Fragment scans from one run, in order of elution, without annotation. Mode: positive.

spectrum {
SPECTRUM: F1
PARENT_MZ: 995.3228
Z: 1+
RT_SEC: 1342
m/z;int
976.8734;0.01
951.8522;0.03
935.6422;0.02
906.9102;1.00
892.0298;0.04
855.6087;0.01
833.0902;0.10
830.8451;0.05
821.8818;0.04
819.0689;0.06
818.0258;0.04
816.9645;0.03
772.8348;0.02
744.7838;0.02
698.9985;0.01
685.0841;0.01
624.1779;0.02
623.5750;0.06
609.9708;0.02
551.1743;0.01
490.1206;0.01
417.2122;0.04
383.2719;0.03
222.0013;0.01
}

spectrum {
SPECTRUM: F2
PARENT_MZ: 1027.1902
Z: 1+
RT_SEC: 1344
m/z;int
1010.9937;0.17
995.5923;0.04
994.9725;1.00
993.5765;0.02
921.1210;0.01
907.1074;0.26
906.3619;0.08
905.1886;0.01
833.0734;0.03
818.9974;0.02
818.1642;0.01
}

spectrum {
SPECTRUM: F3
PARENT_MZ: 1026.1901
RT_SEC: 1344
m/z;int
1008.9402;0.16
993.0607;1.00
992.3719;0.14
919.1046;0.02
904.9733;0.40
831.0466;0.05
817.0091;0.04
608.9686;0.01
}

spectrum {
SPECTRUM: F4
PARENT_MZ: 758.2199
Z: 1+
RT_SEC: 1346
m/z;int
503.1070;0.04
475.0033;0.07
460.9514;0.02
429.0884;0.16
415.0364;0.54
400.9842;0.05
359.0283;0.37
355.0695;0.42
344.9761;0.11
341.0175;0.74
326.9654;0.13
324.9867;0.02
299.0613;0.50
295.1028;0.03
285.0094;0.09
281.0510;1.00
266.9988;0.07
239.0949;0.11
225.0427;0.22
223.0637;0.03
221.0842;0.50
209.0114;0.02
207.0321;0.12
184.0732;0.08
167.0553;0.04
149.0447;0.47
147.0655;0.24
}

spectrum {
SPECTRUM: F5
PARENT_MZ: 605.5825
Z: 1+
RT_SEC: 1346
m/z;int
588.5668;0.92
587.9446;0.11
570.5550;1.00
569.6942;0.07
347.1013;0.01
346.3430;0.78
345.3967;0.05
300.3177;0.04
299.2693;0.85
}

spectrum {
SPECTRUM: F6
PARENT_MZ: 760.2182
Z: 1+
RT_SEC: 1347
m/z;int
431.0867;0.14
417.0338;0.44
416.0368;0.20
415.0359;0.33
361.0260;0.22
360.0289;0.17
359.0285;0.31
357.0672;0.29
356.0695;0.16
355.0694;0.32
343.0153;0.45
342.0176;0.30
341.0174;0.55
301.0589;0.28
300.0618;0.17
299.0610;0.53
283.0478;0.43
282.0512;0.39
281.0508;1.00
239.0950;0.14
225.0425;0.26
223.0797;0.16
222.0847;0.12
221.0841;0.57
207.0322;0.13
184.0734;0.17
149.0446;0.64
147.0654;0.34
}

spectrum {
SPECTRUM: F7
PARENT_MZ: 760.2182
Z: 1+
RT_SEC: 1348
m/z;int
743.1703;0.04
505.0575;1.00
504.0742;0.39
503.0604;0.39
445.1854;0.02
431.0380;0.43
430.0946;0.20
429.0424;0.32
417.0798;0.12
416.0244;0.03
415.1077;0.05
357.0427;0.09
356.0942;0.08
355.0370;0.10
342.9841;0.12
342.0353;0.07
340.9996;0.13
301.0365;0.08
300.0723;0.06
299.0591;0.12
283.0446;0.52
282.0361;0.36
281.0485;0.98
267.0432;0.03
265.0208;0.05
223.1921;0.02
221.1493;0.06
184.0280;0.02
}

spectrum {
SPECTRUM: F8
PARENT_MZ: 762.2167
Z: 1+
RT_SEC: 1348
m/z;int
638.5828;0.28
419.0321;0.32
418.0329;0.27
417.0336;0.52
361.0255;0.39
357.0673;0.41
356.0703;0.22
355.0694;0.20
345.0120;0.23
344.0151;0.26
343.0148;0.81
342.0177;0.35
341.0173;0.41
301.0586;0.48
300.0622;0.25
299.0610;0.44
284.0481;0.23
283.0478;1.00
282.0512;0.57
281.0508;0.73
225.0431;0.23
223.0801;0.32
222.0848;0.21
221.0840;0.49
184.0730;0.67
151.0411;0.26
149.0445;0.82
147.0654;0.32
}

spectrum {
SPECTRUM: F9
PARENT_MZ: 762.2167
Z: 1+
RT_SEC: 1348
m/z;int
638.6015;0.33
507.0892;0.89
506.0937;0.55
505.0885;0.75
504.1229;0.22
503.0522;0.11
433.0921;0.29
432.0944;0.28
431.0856;0.57
430.0985;0.20
429.1129;0.14
417.1219;0.12
358.2541;0.07
357.0844;0.17
345.1449;0.08
344.0648;0.09
343.0564;0.28
342.0959;0.08
341.0664;0.09
300.9730;0.14
300.0662;0.09
299.0361;0.11
285.0284;0.23
284.0869;0.35
283.0831;1.00
282.1049;0.51
281.0907;0.77
184.0938;0.13
}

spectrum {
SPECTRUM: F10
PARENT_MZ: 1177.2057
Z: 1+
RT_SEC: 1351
m/z;int
1161.0570;0.12
1145.2557;0.03
1144.5608;0.05
1142.9905;1.00
1130.6014;0.03
1129.7040;0.02
1128.9791;0.57
1128.1345;0.05
1071.0432;0.03
1055.0239;0.11
1054.3259;0.02
1040.9685;0.57
1039.8806;0.09
984.9973;0.01
966.7800;0.16
953.0317;0.11
952.2593;0.04
878.9775;0.03
877.5507;0.02
831.0335;0.02
818.9729;0.01
818.0649;0.02
816.9641;0.03
814.7103;0.02
792.5495;0.02
787.7554;0.02
671.0215;0.03
595.7980;0.02
}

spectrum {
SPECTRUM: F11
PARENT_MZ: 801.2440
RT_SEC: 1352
m/z;int
783.6294;0.04
782.6784;0.14
185.0218;0.16
184.0282;1.00
}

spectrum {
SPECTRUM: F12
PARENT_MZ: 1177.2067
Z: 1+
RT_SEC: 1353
m/z;int
1160.0723;0.08
1145.9672;0.06
1143.9010;0.15
1142.1133;1.00
1141.4772;0.31
1128.5497;0.03
1127.9161;0.56
1126.6683;0.03
1070.1130;0.14
1053.9907;0.18
1052.9429;0.05
1040.9015;0.04
1039.8429;0.48
1038.7267;0.05
997.3802;0.03
981.5637;0.02
978.1877;0.02
965.9725;0.22
951.8879;0.14
877.9460;0.02
876.7701;0.09
818.0132;0.06
774.7068;0.03
743.6732;0.03
609.0918;0.04
534.8538;0.02
428.9133;0.05
295.0088;0.02
}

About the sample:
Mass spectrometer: LTQ Velos ETD
Study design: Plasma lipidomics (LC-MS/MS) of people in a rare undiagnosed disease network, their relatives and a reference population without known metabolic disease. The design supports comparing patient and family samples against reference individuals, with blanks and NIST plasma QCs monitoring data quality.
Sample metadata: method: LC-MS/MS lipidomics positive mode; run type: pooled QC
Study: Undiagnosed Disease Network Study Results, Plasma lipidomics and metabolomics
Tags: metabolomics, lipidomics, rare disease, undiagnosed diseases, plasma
